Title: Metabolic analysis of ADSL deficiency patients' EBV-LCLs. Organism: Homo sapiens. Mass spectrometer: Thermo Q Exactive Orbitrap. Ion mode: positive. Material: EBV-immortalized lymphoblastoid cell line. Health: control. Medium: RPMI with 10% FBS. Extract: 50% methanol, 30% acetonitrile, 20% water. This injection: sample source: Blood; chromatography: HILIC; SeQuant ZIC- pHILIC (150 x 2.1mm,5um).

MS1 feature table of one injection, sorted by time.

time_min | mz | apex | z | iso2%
12.15 | 205.082 | 8.2e4 | - | -
12.17 | 373.911 | 1.9e5 | - | -
12.17 | 430.862 | 1.6e5 | - | -
12.17 | 243.026 | 1.6e5 | - | -
12.19 | 414.884 | 8.6e4 | - | -
12.21 | 283.019 | 1.1e5 | - | -
12.21 | 275.934 | 9.5e4 | - | -
12.23 | 184.048 | 1.2e5 | - | -
12.23 | 188.958 | 1.0e5 | - | -
12.23 | 116.011 | 9.6e4 | - | -
12.25 | 129.102 | 8.0e5 | - | -
12.25 | 158.097 | 1.0e5 | - | -
12.25 | 168.102 | 1.0e5 | - | -
12.25 | 219.134 | 9.5e4 | - | -
12.27 | 98.984 | 4.8e5 | - | -
12.27 | 336.894 | 3.3e5 | - | -
12.27 | 183.975 | 2.5e5 | - | -
12.27 | 433.887 | 2.0e5 | - | -
12.27 | 279.686 | 1.5e5 | - | -
12.27 | 218.943 | 1.1e5 | - | -
12.29 | 353.921 | 1.3e5 | - | -
12.32 | 104.096 | 6.2e5 | - | -
12.32 | 416.860 | 3.1e5 | - | -
12.32 | 104.077 | 2.1e5 | - | -
12.32 | 174.076 | 1.2e5 | - | -
12.32 | 414.897 | 1.1e5 | - | -
12.32 | 112.076 | 9.2e4 | - | -
12.34 | 358.876 | 2.3e5 | - | -
12.34 | 260.011 | 2.3e5 | - | -
12.34 | 203.007 | 1.6e5 | - | -
12.34 | 191.066 | 1.5e5 | - | -
12.34 | 169.097 | 1.1e5 | - | -
12.34 | 251.164 | 1.0e5 | - | -
12.36 | 210.113 | 9.8e4 | - | -
12.38 | 94.065 | 1.8e5 | - | -
12.38 | 185.092 | 1.2e5 | - | -
12.38 | 105.954 | 1.0e5 | - | -
12.38 | 115.095 | 1.0e5 | - | -
12.38 | 164.136 | 9.2e4 | - | -
12.38 | 223.133 | 8.8e4 | - | -
